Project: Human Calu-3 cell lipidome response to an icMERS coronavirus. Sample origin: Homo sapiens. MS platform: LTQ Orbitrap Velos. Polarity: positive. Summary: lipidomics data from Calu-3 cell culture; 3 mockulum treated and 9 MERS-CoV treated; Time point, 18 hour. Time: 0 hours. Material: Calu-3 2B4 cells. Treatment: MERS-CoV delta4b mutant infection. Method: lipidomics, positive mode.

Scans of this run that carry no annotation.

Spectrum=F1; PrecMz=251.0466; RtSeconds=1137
Product m/z  Rel. Int.
81.0786  5
95.0439  4
105.0918  2
109.0692  4
113.1525  3
121.0591  3
123.0555  17
125.0600  4
129.1330  3
130.9954  2
132.9936  3
135.1573  3
149.1318  4
155.1367  5
163.1397  4
165.1765  8
167.0945  6
174.9529  9
176.1221  2
177.1276  4
181.1649  3
187.2150  3
191.2295  3
195.1966  5
207.0848  3
215.2662  11
219.2265  4
223.2699  7
233.2385  100
$$$$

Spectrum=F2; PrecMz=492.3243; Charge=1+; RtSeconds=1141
Product m/z  Rel. Int.
184.2144  3
419.3676  3
432.4106  3
434.4033  3
436.3456  2
447.4448  6
469.9469  3
474.4823  18
475.3403  100
$$$$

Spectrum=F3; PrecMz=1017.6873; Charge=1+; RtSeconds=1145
Product m/z  Rel. Int.
104.1068  15
124.9997  2
184.0733  100
478.3291  5
496.3398  25
522.3550  6
$$$$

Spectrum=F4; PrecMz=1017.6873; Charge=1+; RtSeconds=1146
Product m/z  Rel. Int.
478.4985  15
496.3890  100
504.3735  11
510.4691  14
522.4003  99
536.5176  4
624.9335  3
625.5507  40
679.4951  5
958.8199  4
$$$$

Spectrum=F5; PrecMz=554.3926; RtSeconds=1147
Product m/z  Rel. Int.
163.9157  8
184.0084  10
209.1782  4
225.1451  3
238.1054  2
251.9314  2
277.0913  3
284.0867  4
300.2268  2
304.2248  3
314.1514  3
323.2596  2
399.4129  3
413.3061  14
437.2710  3
438.3368  3
447.1806  4
456.3999  4
469.1729  4
475.1987  4
481.2989  4
491.3467  11
493.2516  3
495.3985  3
496.3495  100
498.2466  5
499.2612  5
509.5780  13
511.3024  36
512.4451  6
518.4597  10
531.3971  2
535.8554  4
536.4844  22
537.4599  34
538.3998  4
$$$$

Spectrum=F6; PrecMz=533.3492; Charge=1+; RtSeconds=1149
Product m/z  Rel. Int.
193.1076  5
197.0897  2
267.2969  3
283.0847  3
295.2949  4
299.1736  3
309.2525  3
313.3890  9
334.1897  3
337.2679  3
360.1779  3
365.4164  3
390.2919  3
391.3772  11
392.2928  100
403.3122  3
405.3614  3
419.2284  9
421.3390  3
429.1972  3
431.3919  4
445.3449  3
457.3450  3
473.4158  9
474.3628  12
475.3532  24
477.2730  5
488.4297  3
491.3932  3
498.4896  4
503.4468  3
515.3416  42
516.2378  5
516.9951  8
524.8347  6
527.6899  8
$$$$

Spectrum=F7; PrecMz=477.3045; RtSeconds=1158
Product m/z  Rel. Int.
364.2919  8
365.2866  9
415.2770  3
416.3614  14
417.4228  4
419.3129  92
420.3216  34
421.2888  100
433.2353  2
434.3390  13
459.5273  15
460.3549  6
469.1127  2
$$$$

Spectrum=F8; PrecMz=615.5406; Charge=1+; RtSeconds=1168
Product m/z  Rel. Int.
140.0017  4
364.3297  3
460.4502  5
461.4698  9
475.4161  8
476.4717  28
477.4543  5
501.6057  2
502.5045  35
503.4462  100
504.4652  15
597.3959  2
598.5223  5
600.6115  3
$$$$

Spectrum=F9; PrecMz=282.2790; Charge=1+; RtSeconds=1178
Product m/z  Rel. Int.
81.0310  3
95.0894  2
97.0098  3
109.0332  3
111.1114  3
121.0785  2
123.0339  2
128.1264  2
135.0333  3
137.0162  3
142.1151  2
149.1284  3
151.1051  3
163.1732  3
170.1424  3
191.2077  3
198.2339  3
211.1956  5
212.2578  3
247.2352  46
252.2954  22
264.3217  21
265.2463  100
$$$$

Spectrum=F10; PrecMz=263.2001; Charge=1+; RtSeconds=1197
Product m/z  Rel. Int.
97.1143  4
108.9925  3
123.1116  11
133.1669  2
135.0338  26
137.1603  2
149.1059  21
151.0240  12
161.0935  9
163.0795  16
165.0385  7
175.1011  35
176.1154  2
179.1290  7
189.1121  10
190.1052  1
191.2199  1
192.9745  2
203.1763  2
205.2302  4
206.1241  1
214.2740  1
219.2040  1
221.2190  3
235.2708  1
245.1744  50
246.1598  3
263.2039  100
$$$$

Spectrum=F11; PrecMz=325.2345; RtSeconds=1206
Product m/z  Rel. Int.
95.0855  1
105.0698  1
109.1007  1
123.1167  2
132.9636  1
135.0817  1
137.1315  1
151.1482  1
163.1466  1
191.1382  1
205.0971  1
219.1168  1
220.0882  2
221.0957  1
247.1144  1
265.9909  1
281.1328  2
282.3154  1
307.1481  1
325.2349  100
$$$$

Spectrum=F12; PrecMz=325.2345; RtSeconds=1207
Product m/z  Rel. Int.
109.1184  3
123.0613  6
137.0628  3
163.1478  3
165.1714  4
193.0990  8
203.2277  2
207.1750  3
247.1742  3
265.1787  8
267.1759  5
269.3049  3
279.3238  2
282.3068  3
283.2864  6
284.3552  8
289.2899  9
297.2193  3
298.3124  100
307.2565  38
308.1514  4
$$$$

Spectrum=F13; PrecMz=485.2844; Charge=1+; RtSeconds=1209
Product m/z  Rel. Int.
105.0348  3
132.9879  100
139.0466  4
146.8965  21
153.0799  4
164.9634  4
169.0871  13
187.0954  8
261.1650  4
285.2732  8
303.2778  3
315.2459  6
333.2030  12
335.2758  10
339.4114  11
351.1767  58
359.3815  3
361.4147  6
365.2291  4
382.2449  3
384.3684  4
401.1915  4
422.1744  4
426.1115  4
429.2833  3
440.4034  4
441.2870  7
442.1895  4
444.2989  4
449.3143  3
453.4558  3
457.1041  4
467.3459  23
468.4010  10
476.3258  5
477.1753  6
$$$$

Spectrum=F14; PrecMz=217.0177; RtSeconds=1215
Product m/z  Rel. Int.
114.9926  4
147.1082  7
155.0514  51
157.0198  64
157.9405  11
159.1770  7
161.1590  9
171.1743  7
173.0421  75
175.1258  8
175.8732  2
185.1118  3
189.1336  6
199.0785  100
$$$$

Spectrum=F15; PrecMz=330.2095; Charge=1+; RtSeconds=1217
Product m/z  Rel. Int.
98.9839  51
128.9534  100
130.0851  40
176.1606  37
205.1692  34
240.0262  34
270.2428  94
296.9477  39
312.3273  95
$$$$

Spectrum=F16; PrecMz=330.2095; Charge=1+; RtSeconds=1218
Product m/z  Rel. Int.
57.0212  10
99.1366  11
111.1492  11
128.9740  7
141.1199  18
149.0261  7
169.1283  8
181.1719  9
188.1477  12
190.0271  23
202.8714  7
207.2451  12
208.2427  10
220.2054  9
221.2560  8
229.1248  7
237.2884  8
241.2550  6
244.8512  9
252.1133  8
253.0379  63
253.9970  6
255.1968  17
263.3302  7
270.3246  87
271.1662  15
272.1847  14
275.3292  7
284.2166  5
289.1493  5
294.3462  17
295.2152  14
297.1754  11
312.3463  100
313.3073  78
314.2520  7
$$$$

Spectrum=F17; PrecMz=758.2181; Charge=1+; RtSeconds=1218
Product m/z  Rel. Int.
128.9301  4
147.0657  9
149.0449  41
155.1567  4
155.8750  4
167.0556  5
172.8302  5
184.0732  100
207.0316  7
221.0845  22
223.8924  4
225.0436  17
259.8751  4
263.8951  4
281.0509  57
285.0094  11
299.0609  38
324.9872  8
326.9655  10
341.0166  36
344.9785  8
355.0710  8
359.0281  26
391.2017  4
415.0386  12
467.7029  5
524.7520  4
540.6675  5
644.0432  4
$$$$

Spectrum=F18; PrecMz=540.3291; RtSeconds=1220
Product m/z  Rel. Int.
120.0219  4
339.6961  3
341.2751  21
367.4108  4
421.3710  11
437.3042  6
438.4462  3
454.9793  3
456.1945  3
466.4449  3
477.4702  8
479.2751  5
480.3527  4
481.2835  2
482.5158  3
495.4753  8
497.1184  3
498.2648  2
505.4295  2
507.2120  3
521.3497  3
522.3633  100
523.3756  40
531.9327  2
$$$$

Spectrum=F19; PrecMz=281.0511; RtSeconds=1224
Product m/z  Rel. Int.
109.0954  4
111.0588  4
113.0249  3
123.0882  5
125.0809  3
128.9908  3
135.0312  2
142.0475  5
149.0815  3
151.0996  4
164.1534  2
165.1085  7
167.1781  3
169.1412  3
179.1389  3
180.2321  3
181.2040  3
184.1984  4
185.2047  2
193.1662  4
196.2401  3
197.2009  3
205.2404  3
207.1591  6
217.1618  3
221.0637  7
223.1530  3
225.2026  5
235.2521  8
239.0883  3
245.2462  32
246.1824  25
253.2577  3
262.1511  6
263.2128  100
264.2278  66
$$$$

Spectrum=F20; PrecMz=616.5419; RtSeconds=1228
Product m/z  Rel. Int.
140.1321  6
364.3385  4
374.8155  2
429.3392  2
453.5054  2
461.4517  8
462.5559  5
475.4377  6
476.4233  19
477.5035  30
478.5139  3
502.4640  10
503.4532  61
504.4652  100
505.4571  9
531.1848  2
532.1550  3
556.1052  3
557.3569  3
559.2379  2
581.3809  4
598.4810  5
599.4622  10
600.5051  2
601.6359  5
607.8785  7
$$$$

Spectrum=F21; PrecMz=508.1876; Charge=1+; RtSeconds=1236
Product m/z  Rel. Int.
297.0270  2
367.2751  100
371.1671  4
421.2448  11
445.1360  10
462.9813  14
490.4915  4
$$$$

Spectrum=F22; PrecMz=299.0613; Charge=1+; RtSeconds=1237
Product m/z  Rel. Int.
113.0702  3
125.0335  3
134.9923  3
143.1001  5
153.9857  3
165.9812  4
171.1571  3
177.0916  5
182.1749  3
187.0568  8
189.0044  6
197.0241  4
199.1496  5
207.2354  3
211.1964  20
215.0260  7
225.1148  4
226.0109  4
239.1576  21
240.1728  7
241.2089  5
243.2834  10
245.1618  3
253.2458  27
254.2990  5
255.3110  4
257.1996  9
263.0339  10
264.2030  23
267.2435  27
268.3182  3
281.2596  100
282.2124  37
283.1714  38
284.2786  4
285.1777  16
$$$$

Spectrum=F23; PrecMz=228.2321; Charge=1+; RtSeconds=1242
Product m/z  Rel. Int.
84.0306  7
88.0005  5
108.8893  2
114.9586  3
123.0075  5
126.0583  3
127.1400  5
127.9742  17
129.1276  4
132.8465  3
138.1769  4
147.1945  5
150.1010  2
154.0419  6
157.1422  8
168.0126  14
168.9059  9
170.0869  2
171.0763  2
172.1542  15
175.0496  19
182.0710  10
184.1196  2
187.1612  2
189.9884  6
191.9438  3
193.1462  99
201.1336  4
210.1003  43
211.1010  100
212.0733  5
$$$$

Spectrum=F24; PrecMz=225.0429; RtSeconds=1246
Product m/z  Rel. Int.
56.9977  2
67.0432  3
83.0283  4
95.0088  3
99.0142  7
103.0051  3
121.0062  3
123.0385  5
124.1518  7
134.9899  3
137.1407  4
142.0799  7
149.0915  4
167.0682  9
169.1259  5
179.1683  22
180.2015  4
182.2265  8
183.0612  4
189.1361  22
190.1492  4
193.2047  14
197.0695  5
207.1632  100
208.0853  4
209.1614  38
$$$$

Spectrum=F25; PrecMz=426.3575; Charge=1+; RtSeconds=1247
Product m/z  Rel. Int.
157.0389  7
163.1866  3
181.1044  2
185.1214  3
195.1698  5
241.1062  7
247.2231  13
255.1796  16
265.1903  18
266.1215  4
269.2097  14
282.3313  2
283.2265  16
297.2735  13
306.9777  2
310.2780  2
311.2484  12
321.3020  7
323.3673  4
325.3105  7
329.1322  3
339.3444  4
342.3800  2
352.2073  4
363.3497  5
367.3354  70
368.3650  15
370.4120  3
377.1899  3
381.3415  100
388.1728  2
390.6535  4
391.3488  3
408.3279  35
409.4203  14
417.4182  6
$$$$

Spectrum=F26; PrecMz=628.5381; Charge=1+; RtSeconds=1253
Product m/z  Rel. Int.
460.4119  25
583.5164  100
628.5375  23
$$$$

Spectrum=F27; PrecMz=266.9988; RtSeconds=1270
Product m/z  Rel. Int.
83.0571  12
85.1088  3
95.1094  8
97.0892  11
99.1042  3
109.1062  6
111.1207  9
113.0924  3
121.0432  3
123.1402  18
125.0315  9
127.0206  3
136.9934  8
143.1033  4
149.1228  4
151.1765  5
155.1663  15
165.1846  11
169.0714  21
179.2126  6
181.2342  3
183.2237  10
193.2039  3
197.1242  4
203.2240  3
206.2449  3
207.1716  9
209.1186  6
211.0990  12
221.2407  16
225.1430  7
235.2436  3
239.0974  5
248.2252  4
249.2313  100
250.2031  5
$$$$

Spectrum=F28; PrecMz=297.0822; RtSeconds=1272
Product m/z  Rel. Int.
95.1052  2
97.0475  4
99.1038  3
123.0687  4
135.0704  4
137.0769  3
141.0421  4
141.9206  2
149.0379  6
151.1730  4
165.1729  4
167.1773  4
177.1165  6
181.1605  4
187.2189  2
191.1308  4
193.0874  3
205.1057  4
213.2529  2
215.1810  3
219.1459  27
219.9705  2
223.2644  2
235.1966  3
237.1021  6
239.1583  5
241.0413  6
251.2474  3
253.1397  3
255.1672  5
261.2014  22
262.2593  8
279.2054  100
280.2577  40
281.0694  93
288.2282  3
$$$$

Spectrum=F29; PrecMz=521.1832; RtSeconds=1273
Product m/z  Rel. Int.
163.0309  4
248.8139  5
254.8571  4
305.3474  4
311.3395  4
365.1936  6
368.8830  4
384.1260  5
385.3331  7
391.9382  4
395.2155  5
412.3611  4
423.2676  4
433.4548  8
435.3772  5
436.2166  9
439.4613  6
446.4805  6
447.8835  5
457.5541  6
459.4566  7
461.4391  23
462.3035  14
463.2924  24
470.4033  7
472.0293  4
473.4752  4
476.3224  24
479.5696  5
485.4791  21
493.4512  6
502.5901  15
503.4588  100
504.4760  39
512.4924  6
513.4312  8
$$$$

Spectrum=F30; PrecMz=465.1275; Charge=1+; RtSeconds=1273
Product m/z  Rel. Int.
128.9537  29
159.0864  18
171.1378  100
172.1409  54
228.1556  17
250.0276  16
401.7852  17
$$$$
